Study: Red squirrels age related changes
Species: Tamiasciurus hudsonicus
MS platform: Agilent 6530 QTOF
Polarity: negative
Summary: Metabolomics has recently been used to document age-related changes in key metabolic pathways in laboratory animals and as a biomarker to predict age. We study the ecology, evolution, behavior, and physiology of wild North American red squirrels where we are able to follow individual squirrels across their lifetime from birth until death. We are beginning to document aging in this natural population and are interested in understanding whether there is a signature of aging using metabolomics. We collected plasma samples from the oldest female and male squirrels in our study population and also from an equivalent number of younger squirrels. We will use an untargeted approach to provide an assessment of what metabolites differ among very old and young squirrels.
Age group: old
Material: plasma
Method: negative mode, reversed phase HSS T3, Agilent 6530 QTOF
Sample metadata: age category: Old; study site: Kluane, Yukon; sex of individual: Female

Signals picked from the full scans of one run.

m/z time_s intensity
497.276 964 1.6e3
469.208 965 2.6e3
253.139 967 1.9e3
309.076 967 1.8e3
288.620 969 2.7e3
209.834 970 1.6e3
511.259 971 2.6e3
207.932 971 1.7e3
342.229 971 1.5e3
497.275 972 2.8e3
514.284 972 2.4e3
529.300 972 1.8e3
427.196 973 3.7e3
323.117 974 2.4e3
217.865 975 1.7e3
346.254 976 1.4e3
345.228 977 2.3e3
409.222 977 1.4e3
205.839 978 5.2e3
401.215 978 1.9e3
495.260 978 1.4e3
509.245 978 2.9e3
523.256 980 1.5e3
491.302 981 8.1e3
527.276 981 1.4e3
559.289 981 1.3e3
190.928 982 2.2e3
549.236 983 7.0e3
247.083 983 2.7e3
775.678 984 3.3e3
271.835 985 1.5e3
146.938 985 1.4e3
509.243 985 3.1e3
134.890 986 1.4e3
363.217 987 1.7e3
209.834 988 1.7e3
242.943 988 1.6e3
455.229 990 7.5e3
146.940 990 1.3e3
493.242 990 1.5e3
339.254 991 2.1e3
653.353 991 1.7e3
267.115 991 1.3e3
134.865 991 2.0e3
415.200 992 3.2e3
374.254 993 1.3e3
275.166 994 3.4e3
221.844 995 1.5e3
265.852 995 1.5e3
514.283 995 1.3e3
530.280 996 2.8e3
427.195 997 3.8e3
509.257 999 1.6e3
413.213 999 1.5e3
415.207 1002 1.6e3
511.257 1002 1.8e3
347.188 1002 1.6e3
369.228 1003 2.8e3
211.132 1003 2.3e3
229.144 1003 3.7e3
239.129 1005 4.9e3
399.230 1005 1.7e3
365.233 1006 2.1e3
399.233 1006 1.8e3
248.960 1006 1.4e3
637.359 1009 2.8e3
511.262 1009 1.3e3
265.851 1010 1.7e3
207.836 1011 5.1e3
144.924 1011 1.7e3
255.160 1013 3.6e3
333.206 1013 1.8e3
257.176 1013 1.4e3
507.224 1014 2.1e3
509.261 1014 2.1e3
269.839 1015 1.9e3
347.219 1016 3.1e3
247.083 1016 2.9e3
365.213 1017 1.6e3
397.222 1017 1.5e3
217.865 1018 1.6e3
134.891 1019 1.6e3
257.819 1019 3.1e3
259.816 1019 1.3e3
411.164 1020 7.6e3
687.360 1020 1.9e3
479.151 1020 1.6e3
401.135 1021 3.3e3
379.154 1021 2.5e3
271.835 1021 1.9e3
269.841 1022 1.9e3
511.257 1022 1.8e3
267.849 1022 1.4e3
125.873 1022 1.4e3
509.270 1023 2.0e3
335.222 1024 1.4e3
407.279 1025 1.7e3
413.215 1026 2.1e3
239.128 1027 4.6e3
146.937 1027 1.4e3
185.118 1027 4.1e3
495.257 1027 2.0e3
345.207 1028 5.2e3
201.150 1029 2.4e3
507.225 1030 3.8e3
333.207 1030 2.2e3
227.129 1031 4.6e3
295.116 1031 2.2e3
491.230 1032 2.2e3
561.235 1032 1.5e3
402.250 1033 5.1e3
279.867 1033 1.3e3
513.290 1033 1.6e3
301.204 1034 1.3e3
215.165 1034 2.9e3
509.274 1034 2.2e3
134.892 1037 1.6e3
319.175 1038 5.1e3
511.257 1038 2.6e3
221.843 1038 1.3e3
269.839 1039 1.8e3
201.889 1039 1.4e3
331.186 1039 1.3e3
423.274 1040 2.1e3
255.080 1042 1.8e3
347.188 1042 2.5e3
509.275 1042 1.6e3
329.233 1044 5.3e3
349.201 1044 1.9e3
676.338 1044 1.3e3
298.184 1046 1.8e3
209.835 1047 1.3e3
231.160 1047 1.8e3
515.216 1047 1.5e3
359.172 1048 1.5e3
429.198 1049 1.8e3
245.090 1050 2.8e3
255.121 1050 5.3e3
413.218 1051 1.7e3
246.075 1051 1.5e3
333.206 1053 1.3e3
361.164 1055 2.0e3
329.155 1055 1.5e3
242.945 1057 2.0e3
269.837 1057 1.4e3
469.227 1058 3.6e3
287.222 1058 3.2e3
246.074 1058 1.4e3
134.864 1060 1.9e3
119.908 1060 1.4e3
266.980 1060 1.4e3
264.983 1060 2.0e3
533.242 1061 2.0e3
541.337 1061 2.0e3
265.852 1062 1.6e3
248.960 1062 1.3e3
201.150 1063 1.6e3
146.940 1063 1.4e3
233.863 1063 1.3e3
423.275 1064 1.9e3
344.245 1065 1.5e3
309.171 1067 3.9e3
563.251 1067 1.4e3
491.231 1068 3.3e3
249.149 1068 3.1e3
219.847 1070 1.9e3
293.175 1070 4.9e3
351.217 1070 1.5e3
209.833 1070 1.5e3
491.297 1072 2.4e3
590.316 1073 2.9e3
395.191 1074 3.5e3
590.320 1074 2.3e3
134.892 1076 1.9e3
594.304 1076 1.7e3
559.218 1077 7.4e3
329.233 1077 1.3e3
279.867 1077 1.3e3
449.254 1078 1.5e3
439.225 1078 3.5e3
247.083 1079 3.4e3
471.237 1079 2.6e3
342.211 1079 1.8e3
627.373 1080 3.2e3
531.311 1082 4.4e3
583.312 1082 1.3e3
594.307 1085 1.8e3
350.103 1085 1.4e3
525.343 1086 2.3e3
405.265 1086 2.2e3
443.213 1087 1.8e3
259.191 1087 1.7e3
215.164 1087 1.5e3
243.160 1088 6.7e3
349.201 1088 1.6e3
327.216 1088 1.3e3
564.339 1088 2.6e3
493.244 1088 2.2e3
257.175 1089 2.3e3
509.275 1089 2.2e3
329.233 1091 1.7e3
164.928 1092 1.6e3
217.865 1092 1.6e3
309.172 1092 1.5e3
201.149 1093 1.7e3
331.192 1095 2.8e3
285.126 1096 7.5e3
361.187 1097 1.3e3
449.182 1097 4.9e3
213.149 1098 7.0e3
286.129 1098 1.4e3
255.160 1098 1.3e3
333.207 1099 2.1e3
498.289 1099 3.2e3
248.961 1099 1.5e3
459.252 1100 3.7e3
637.359 1101 1.6e3
651.339 1102 1.5e3
541.338 1102 6.1e3
531.309 1102 2.2e3
542.339 1103 2.2e3
407.280 1104 4.1e3
325.201 1104 2.1e3
134.864 1104 1.7e3
641.353 1105 1.6e3
479.266 1105 1.3e3
982.989 1107 2.5e3
279.867 1108 1.6e3
471.242 1108 2.5e3
269.839 1108 1.8e3
650.139 1109 1.4e3
267.848 1109 1.3e3
257.819 1109 2.4e3
682.151 1109 1.4e3
477.251 1110 2.8e3
627.375 1111 7.3e3
361.187 1111 1.8e3
572.239 1112 3.4e3
213.149 1112 1.3e3
650.264 1112 2.1e3
491.207 1112 1.9e3
319.962 1112 1.3e3
246.074 1112 1.3e3
644.243 1112 1.3e3
402.286 1113 2.3e3
583.290 1113 4.6e3
333.204 1113 3.4e3
561.231 1113 2.6e3
273.207 1113 1.9e3
164.836 1113 1.4e3
300.201 1114 2.9e3
561.150 1114 2.1e3
972.476 1115 5.1e3
300.199 1115 2.5e3
134.892 1115 2.3e3
639.164 1115 1.4e3
493.164 1115 7.6e3
893.395 1115 6.7e3
535.129 1115 5.2e3
571.178 1115 4.3e3
449.175 1115 2.4e3
950.493 1115 1.4e3
961.376 1115 1.3e3
459.203 1116 3.3e3
565.161 1116 2.7e3
457.186 1116 1.7e3
267.114 1116 3.8e3
419.229 1117 1.3e3
217.865 1118 1.7e3
265.852 1118 1.7e3
279.866 1118 1.5e3
235.858 1119 1.3e3
651.337 1119 2.1e3
627.374 1120 3.3e3
493.242 1120 2.8e3
215.869 1120 2.2e3
280.622 1120 1.5e3
283.153 1121 2.1e3
134.864 1122 1.7e3
289.122 1122 1.4e3
313.236 1123 1.4e3
265.853 1123 1.5e3
146.937 1123 1.3e3
583.308 1124 2.7e3
419.229 1124 2.2e3
209.834 1124 1.5e3
180.973 1125 2.7e3
333.192 1126 6.7e3
541.338 1126 5.6e3
475.281 1126 3.2e3
531.309 1126 2.0e3
345.193 1126 1.6e3
509.242 1126 1.4e3
242.947 1126 1.8e3
407.280 1127 8.3e3
443.254 1127 1.6e3
453.285 1128 3.2e3
246.074 1129 1.4e3
497.277 1130 1.6e3
327.217 1131 3.5e3
343.249 1131 1.7e3
493.312 1131 1.6e3
411.205 1132 2.2e3
475.284 1132 2.2e3
333.206 1134 1.7e3
413.217 1135 1.5e3
311.221 1136 1.5e3
213.150 1137 1.5e3
331.248 1139 2.8e3
646.341 1139 1.8e3
242.945 1140 2.0e3
266.103 1141 3.1e3
475.284 1141 2.0e3
351.254 1143 2.7e3
639.372 1143 2.0e3
311.222 1143 1.4e3
134.864 1144 1.5e3
515.231 1144 4.1e3
609.336 1144 2.1e3
433.192 1144 1.4e3
134.893 1145 2.1e3
627.290 1145 1.6e3
248.960 1145 1.5e3
233.861 1145 1.8e3
393.264 1147 3.1e3
464.303 1147 1.8e3
439.197 1147 1.5e3
136.893 1148 1.3e3
399.203 1149 4.9e3
493.246 1149 2.8e3
495.260 1149 2.0e3
271.835 1152 1.7e3
387.286 1153 3.7e3
102.956 1153 2.4e3
221.946 1154 2.7e3
174.956 1154 7.6e3
347.222 1154 1.5e3
343.249 1154 1.4e3
313.238 1155 2.2e3
134.864 1155 1.6e3
479.277 1155 1.5e3
175.018 1155 1.4e3
333.206 1155 1.3e3
330.234 1156 2.0e3
351.213 1156 1.7e3
423.275 1157 4.6e3
435.203 1157 4.1e3
478.317 1157 1.8e3
439.196 1158 3.5e3
239.067 1158 3.4e3
407.184 1158 1.8e3
279.866 1158 1.3e3
145.929 1158 1.3e3
289.122 1160 1.4e3
471.242 1161 7.7e3
146.936 1161 1.4e3
257.176 1161 5.1e3
287.612 1161 1.3e3
472.246 1163 2.2e3
452.277 1164 1.4e3
484.289 1164 1.6e3
505.205 1165 7.4e3
875.444 1165 2.0e3
537.145 1165 1.4e3
399.203 1166 8.0e3
473.197 1166 5.3e3
475.196 1166 2.4e3
465.322 1166 2.0e3
573.193 1166 1.7e3
467.300 1166 1.3e3
495.177 1166 2.6e3
241.180 1166 1.9e3
551.320 1167 1.4e3
175.022 1168 1.7e3
315.196 1168 3.5e3
621.327 1169 1.8e3
265.853 1169 1.3e3
333.207 1169 3.8e3
251.128 1169 1.5e3
430.280 1170 1.5e3
523.327 1170 1.4e3
463.214 1170 1.8e3
411.087 1170 1.3e3
451.270 1171 1.8e3
280.622 1171 1.4e3
441.241 1171 2.3e3
473.251 1171 2.1e3
233.861 1172 1.6e3
621.331 1172 1.3e3
627.374 1172 4.0e3
625.359 1172 2.3e3
630.327 1172 1.6e3
219.848 1173 1.8e3
556.325 1174 3.3e3
569.331 1174 1.4e3
271.835 1174 1.7e3
497.347 1175 2.4e3
246.074 1175 1.5e3
289.122 1175 1.4e3
611.345 1175 6.0e3
